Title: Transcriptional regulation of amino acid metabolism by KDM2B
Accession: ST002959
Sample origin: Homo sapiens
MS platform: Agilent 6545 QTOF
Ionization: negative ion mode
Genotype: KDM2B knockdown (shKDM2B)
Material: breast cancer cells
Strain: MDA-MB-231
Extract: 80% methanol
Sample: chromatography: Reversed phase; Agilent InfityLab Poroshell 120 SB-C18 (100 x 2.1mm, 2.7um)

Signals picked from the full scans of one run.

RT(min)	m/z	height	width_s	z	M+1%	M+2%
0.09	233.154	4.7e4	11	1	18	-
0.21	190.997	9.9e4	11	-	-	-
0.26	174.045	6.5e4	9	-	-	-
0.31	190.928	1.0e5	4	-	-	-
0.47	106.021	4.7e4	53	-	-	-
0.53	219.031	5.1e4	47	-	-	-
0.56	190.928	1.2e5	13	-	-	-
0.58	135.029	2.2e5	51	-	-	-
0.59	151.060	3.9e4	44	-	-	-
0.62	207.836	8.8e4	11	-	-	-
0.63	165.039	4.4e4	4	-	-	-
0.70	207.931	7.6e4	10	-	-	-
0.77	190.997	1.2e5	6	-	-	-
0.82	207.836	7.9e4	3	-	-	-
0.88	207.931	7.4e4	11	-	-	-
0.89	190.928	1.2e5	9	-	-	-
0.91	409.267	5.8e4	7	1	20	-
0.94	178.977	2.4e5	4	1	4	-
0.94	626.266	2.3e5	6	1	27	7
0.94	352.209	1.6e5	7	1	14	-
0.94	206.972	1.5e5	3	-	-	-
0.94	634.246	9.3e4	7	1	24	31
0.94	342.180	6.5e4	6	1	16	35
0.94	658.290	6.2e4	5	1	25	-
0.94	174.045	8.1e4	42	-	-	-
0.94	222.984	5.2e4	5	-	-	-
0.97	138.920	1.3e5	5	1	12	77
0.98	166.923	1.9e5	5	-	-	-
0.98	249.010	8.3e4	4	1	12	17
0.98	252.901	6.4e4	3	-	-	-
0.98	152.943	5.4e4	3	-	-	-
0.98	694.238	4.8e4	4	1	51	22
0.98	268.879	4.6e4	4	-	-	-
0.98	307.137	4.3e4	4	-	-	-
0.98	270.876	3.6e4	4	-	-	-
0.98	167.055	3.4e4	50	-	-	-
0.99	146.960	3.2e5	5	-	-	-
0.99	516.898	2.6e5	3	1	43	46
0.99	234.977	2.4e5	5	-	-	-
0.99	120.953	1.9e5	3	1	11	36
0.99	178.948	1.7e5	3	-	-	-
0.99	532.875	1.7e5	3	1	34	36
0.99	312.903	1.5e5	3	-	-	-
0.99	392.888	1.3e5	3	1	27	58
0.99	302.969	1.2e5	3	1	30	-
0.99	189.989	1.1e5	4	-	-	-
0.99	376.910	1.0e5	3	-	-	-
0.99	500.920	9.7e4	3	-	-	-
0.99	314.900	8.1e4	3	1	26	-
0.99	292.929	7.7e4	4	1	16	-
0.99	294.885	7.6e4	3	-	-	-
0.99	186.972	7.0e4	4	-	-	-
0.99	163.041	6.6e4	7	-	-	-
0.99	378.908	6.5e4	3	-	-	-
0.99	348.958	6.5e4	3	-	-	-
0.99	328.880	6.5e4	3	-	-	-
0.99	322.941	6.4e4	3	1	23	-
0.99	501.921	6.1e4	3	-	-	-
0.99	434.872	6.0e4	3	-	-	-
0.99	548.852	6.0e4	3	-	-	-
0.99	254.898	5.7e4	3	1	18	-
0.99	266.925	5.0e4	3	-	-	-
0.99	110.941	4.8e4	3	-	-	-
0.99	176.825	4.7e4	3	-	-	-
0.99	377.912	4.6e4	3	-	-	-
0.99	246.961	4.4e4	3	-	-	-
0.99	442.861	4.4e4	3	-	-	-
0.99	284.908	4.4e4	3	-	-	-
0.99	207.031	4.3e4	3	-	-	-
0.99	390.934	3.9e4	3	-	-	-
0.99	474.922	3.8e4	3	-	-	-
0.99	406.909	3.7e4	3	-	-	-
0.99	410.862	3.5e4	3	-	-	-
0.99	503.919	3.5e4	3	-	-	-
0.99	362.990	3.4e4	3	-	-	-
1.00	102.987	2.2e5	4	-	-	-
1.00	244.963	1.7e5	4	-	-	-
1.00	154.932	1.4e5	4	-	-	-
1.00	318.946	1.4e5	3	1	16	-
1.00	198.922	1.3e5	3	-	-	-
1.00	134.874	1.1e5	3	-	-	-
1.00	180.861	9.3e4	3	-	-	-
1.00	276.954	7.8e4	4	-	-	-
1.00	156.929	7.4e4	3	-	-	-
1.00	200.919	6.9e4	5	-	-	-
1.00	191.945	5.9e4	5	-	-	-
1.00	597.152	4.6e4	3	-	-	-
1.00	210.949	4.1e4	4	-	-	-
1.01	470.904	3.1e5	2	-	-	-
1.01	342.943	1.8e5	3	-	-	-
1.01	538.888	1.5e5	4	-	-	-
1.01	372.902	1.5e5	2	-	-	-
1.01	486.883	1.5e5	2	-	-	-
1.02	606.875	1.1e5	4	-	-	-
1.04	374.906	2.7e5	3	-	-	-
1.04	510.881	2.3e5	3	-	-	-
1.04	308.981	2.1e5	3	-	-	-
1.04	240.994	1.7e5	3	-	-	-
1.04	101.023	9.0e4	4	-	-	-
1.04	129.974	7.3e4	3	-	-	-
1.04	528.926	7.1e4	3	-	-	-
1.05	721.863	3.4e5	3	-	-	-
1.05	786.844	3.4e5	3	1	35	-
1.05	687.870	3.4e5	3	-	-	-
1.05	906.841	2.8e5	3	-	-	-
1.05	854.829	2.4e5	3	1	33	-
1.05	442.894	2.2e5	3	-	-	-
1.05	578.869	2.1e5	3	-	-	-
1.05	376.969	2.0e5	3	-	-	-
1.05	444.957	1.9e5	3	-	-	-
1.05	512.944	1.7e5	3	-	-	-
1.05	974.826	1.6e5	3	-	-	-
1.05	646.858	1.6e5	4	-	-	-
1.05	744.863	1.4e5	3	-	-	-
1.05	714.846	1.3e5	3	-	-	-
1.05	922.816	1.1e5	3	-	-	-
1.05	404.882	8.1e4	3	-	-	-
1.05	846.841	8.0e4	3	-	-	-
1.06	623.391	3.2e5	3	-	-	-
1.06	857.841	3.0e5	3	-	-	-
1.06	925.829	2.1e5	2	-	-	-
1.06	884.845	1.9e5	3	-	-	-
1.06	816.859	1.4e5	3	-	-	-
1.06	880.841	1.4e5	3	-	-	-
1.06	637.896	1.4e5	2	-	-	-
1.06	990.802	1.2e5	2	-	-	-
1.06	878.826	1.2e5	2	-	-	-
1.06	903.830	7.4e4	3	-	-	-
1.06	117.018	6.8e4	4	-	-	-
1.07	761.842	2.1e5	3	-	-	-
1.07	128.958	2.0e5	3	-	-	-
1.09	166.960	2.0e5	2	-	-	-
1.11	172.940	3.3e5	2	-	-	-
1.11	256.876	3.2e5	2	-	-	-
1.11	134.942	2.7e5	3	-	-	-
1.11	148.949	7.2e4	4	-	-	-
1.12	308.802	1.4e5	7	-	-	-
1.13	409.744	2.6e5	3	-	-	-
1.14	447.709	1.1e5	5	-	-	-
1.16	718.506	3.1e5	4	-	-	-
1.16	582.621	2.5e5	5	-	-	-
1.16	535.646	1.8e5	5	-	-	-
1.16	537.642	1.6e5	3	-	-	-
1.16	609.571	1.6e5	4	-	-	-
1.16	565.623	1.5e5	3	-	-	-
1.16	124.963	6.8e4	3	-	-	-
1.17	379.742	3.3e5	5	-	-	-
1.17	351.760	2.9e5	3	-	-	-
1.17	684.543	2.5e5	4	-	-	-
1.17	166.859	2.3e5	7	-	-	-
1.17	583.588	2.2e5	3	-	-	-
1.17	639.549	2.2e5	3	-	-	-
1.17	426.715	2.2e5	6	-	-	-
1.17	749.476	1.8e5	4	-	-	-
1.17	405.717	1.4e5	5	-	-	-
1.17	731.510	1.3e5	4	-	-	-
1.17	663.533	1.3e5	3	-	-	-
1.19	636.521	3.6e5	3	-	-	-
1.19	296.822	3.4e5	5	-	-	-
1.19	523.631	3.4e5	5	-	-	-
1.19	631.561	3.3e5	3	-	-	-
1.19	553.609	3.2e5	4	-	-	-
1.19	674.511	3.2e5	3	-	-	-
1.19	814.391	2.9e5	3	-	-	-
1.19	600.592	2.9e5	5	-	-	-
1.19	662.543	2.8e5	5	-	-	-
1.19	380.740	2.8e5	3	-	-	-
1.19	611.568	2.8e5	3	-	-	-
1.19	661.540	2.8e5	3	-	-	-
1.19	381.738	2.8e5	3	-	-	-
1.19	633.559	2.8e5	3	-	-	-
1.19	551.612	2.8e5	3	-	-	-
1.19	719.499	2.6e5	3	-	-	-
1.19	168.856	2.6e5	6	-	-	-
1.19	716.507	2.6e5	3	-	-	-
1.19	736.466	2.5e5	3	-	-	-
1.19	378.743	2.3e5	3	-	-	-
1.19	760.492	2.3e5	5	1	60	90
1.19	692.483	2.3e5	3	-	-	-
1.19	854.426	2.1e5	5	-	-	-
1.19	836.423	2.1e5	3	-	-	-
1.19	690.532	2.0e5	3	-	-	-
1.19	525.630	1.9e5	3	-	-	-
1.19	729.483	1.9e5	3	-	-	-
1.19	424.718	1.8e5	3	-	-	-
1.19	534.647	1.8e5	4	-	-	-
1.19	548.639	1.7e5	3	-	-	-
1.19	659.542	1.7e5	3	-	-	-
1.19	834.421	1.7e5	4	-	-	-
1.19	349.764	1.6e5	4	-	-	-
1.19	670.525	1.6e5	3	-	-	-
1.19	858.419	1.6e5	4	-	-	-
1.19	593.604	1.6e5	5	-	-	-
1.19	477.686	1.4e5	5	-	-	-
1.19	479.665	1.2e5	3	-	-	-
1.19	758.493	1.2e5	5	-	-	-
1.19	697.506	1.2e5	3	-	-	-
1.19	140.917	1.1e5	5	-	-	-
1.19	310.798	9.9e4	5	-	-	-
1.19	733.508	9.6e4	4	-	-	-
